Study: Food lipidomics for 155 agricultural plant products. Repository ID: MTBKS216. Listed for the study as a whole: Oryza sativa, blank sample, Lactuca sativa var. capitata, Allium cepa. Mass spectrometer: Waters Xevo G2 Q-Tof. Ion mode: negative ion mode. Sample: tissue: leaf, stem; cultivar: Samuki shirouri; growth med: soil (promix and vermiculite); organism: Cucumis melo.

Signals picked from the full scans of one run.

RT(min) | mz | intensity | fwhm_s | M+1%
10.76 | 221.8425 | 3.5e2 | 5 | -
10.76 | 672.4618 | 2.4e2 | 1 | -
10.76 | 142.8824 | 4.1e2 | 2 | -
10.76 | 695.4617 | 3.6e2 | 1 | -
10.76 | 121.0420 | 2.2e2 | 2 | -
10.76 | 127.0508 | 2.3e2 | 2 | -
10.78 | 146.9666 | 6.8e2 | 3 | -
10.78 | 695.4704 | 4.5e2 | 1 | -
10.78 | 197.8079 | 6.4e2 | 12 | -
10.78 | 144.8812 | 5.0e2 | 1 | -
10.78 | 257.8199 | 2.4e2 | 3 | -
10.79 | 107.0246 | 2.0e2 | 2 | -
10.79 | 255.8187 | 2.8e2 | 1 | -
10.79 | 219.8489 | 3.4e2 | 2 | -
10.80 | 322.7174 | 2.9e2 | 7 | -
10.80 | 732.4403 | 2.3e2 | 2 | -
10.80 | 299.1999 | 4.5e2 | 4 | -
10.80 | 243.9014 | 2.6e2 | 1 | -
10.81 | 199.8020 | 4.5e2 | 3 | -
10.81 | 954.5098 | 2.3e2 | 2 | -
10.81 | 937.5363 | 7.5e2 | 4 | 90
10.81 | 940.5285 | 2.7e2 | 2 | -
10.81 | 951.5023 | 2.6e2 | 3 | -
10.81 | 124.0517 | 2.4e2 | 2 | -
10.82 | 670.4620 | 5.0e2 | 4 | -
10.82 | 195.8120 | 5.2e2 | 6 | -
10.82 | 320.7173 | 3.8e2 | 3 | -
10.82 | 139.0094 | 2.6e2 | 1 | -
10.82 | 485.2888 | 2.0e2 | 2 | -
10.83 | 695.4685 | 6.4e2 | 2 | -
10.83 | 691.4371 | 5.8e2 | 3 | 40
10.83 | 672.4780 | 4.0e2 | 2 | -
10.83 | 158.8859 | 2.9e2 | 2 | -
10.84 | 300.2012 | 2.8e2 | 2 | -
10.85 | 695.4564 | 4.3e2 | 2 | -
10.85 | 692.4543 | 2.2e2 | 2 | -
10.86 | 142.8806 | 2.2e2 | 2 | -
10.86 | 693.4604 | 5.5e2 | 2 | -
10.87 | 299.2003 | 4.4e2 | 2 | -
10.88 | 134.0349 | 2.4e2 | 1 | -
10.88 | 670.4550 | 4.6e2 | 3 | -
10.88 | 124.0531 | 2.9e2 | 1 | -
10.88 | 182.8400 | 2.5e2 | 3 | -
10.89 | 692.4447 | 3.2e2 | 2 | -
10.89 | 123.0496 | 2.4e2 | 2 | -
10.89 | 199.8064 | 3.9e2 | 2 | -
10.89 | 180.8602 | 3.4e2 | 2 | -
10.89 | 320.7169 | 4.4e2 | 3 | -
10.89 | 938.5485 | 3.2e2 | 2 | -
10.89 | 255.8232 | 2.9e2 | 3 | -
10.90 | 951.5144 | 6.0e2 | 2 | -
10.90 | 134.8964 | 2.3e2 | 2 | -
10.90 | 694.4590 | 3.8e2 | 2 | -
10.90 | 756.4479 | 2.3e2 | 2 | -
10.90 | 134.0316 | 2.2e2 | 2 | -
10.91 | 671.4671 | 4.6e2 | 2 | -
10.91 | 937.5211 | 3.3e2 | 3 | -
10.91 | 162.8946 | 2.1e2 | 5 | -
10.91 | 696.4639 | 2.0e2 | 2 | -
10.92 | 142.8816 | 2.6e2 | 2 | -
10.92 | 732.4558 | 2.6e2 | 2 | -
10.92 | 758.4651 | 2.3e2 | 2 | -
10.92 | 953.5157 | 2.2e2 | 1 | -
10.92 | 139.0056 | 2.9e2 | 3 | -
10.93 | 146.9655 | 5.8e2 | 3 | -
10.93 | 322.7175 | 4.3e2 | 2 | -
10.93 | 938.5516 | 3.1e2 | 2 | -
10.94 | 151.0493 | 2.6e2 | 3 | -
10.94 | 693.4490 | 7.5e2 | 7 | -
10.94 | 106.0375 | 1.9e2 | 2 | -
10.94 | 219.8493 | 3.8e2 | 4 | -
10.94 | 134.0364 | 3.6e2 | 2 | -
10.95 | 195.8091 | 4.9e2 | 2 | -
10.95 | 691.4418 | 4.3e2 | 3 | -
10.95 | 199.8057 | 3.3e2 | 2 | -
10.95 | 324.7134 | 2.9e2 | 2 | -
10.96 | 670.4626 | 5.3e2 | 3 | -
10.96 | 695.4705 | 4.8e2 | 3 | -
10.96 | 322.7130 | 3.7e2 | 3 | -
10.97 | 144.8765 | 2.3e2 | 2 | -
10.97 | 197.8067 | 5.6e2 | 9 | -
10.97 | 195.8196 | 2.1e2 | 3 | -
10.97 | 671.4601 | 6.2e2 | 4 | -
10.97 | 197.8101 | 5.4e2 | 2 | -
10.97 | 937.5399 | 4.2e2 | 5 | -
10.97 | 123.0567 | 4.0e2 | 2 | -
10.97 | 694.4615 | 2.7e2 | 2 | -
10.98 | 938.5308 | 5.4e2 | 1 | -
10.98 | 693.4430 | 4.9e2 | 3 | -
10.98 | 257.8180 | 2.2e2 | 2 | -
10.98 | 146.9699 | 2.1e2 | 2 | -
10.98 | 692.4470 | 2.0e2 | 2 | -
10.99 | 951.5088 | 3.1e2 | 3 | -
10.99 | 320.7193 | 3.2e2 | 2 | -
10.99 | 692.4292 | 3.2e2 | 2 | -
10.99 | 696.4671 | 2.2e2 | 2 | -
10.99 | 697.4873 | 2.7e2 | 5 | -
11.01 | 142.8824 | 3.1e2 | 2 | -
11.01 | 939.5457 | 2.2e2 | 2 | -
11.01 | 197.8108 | 4.2e2 | 1 | -
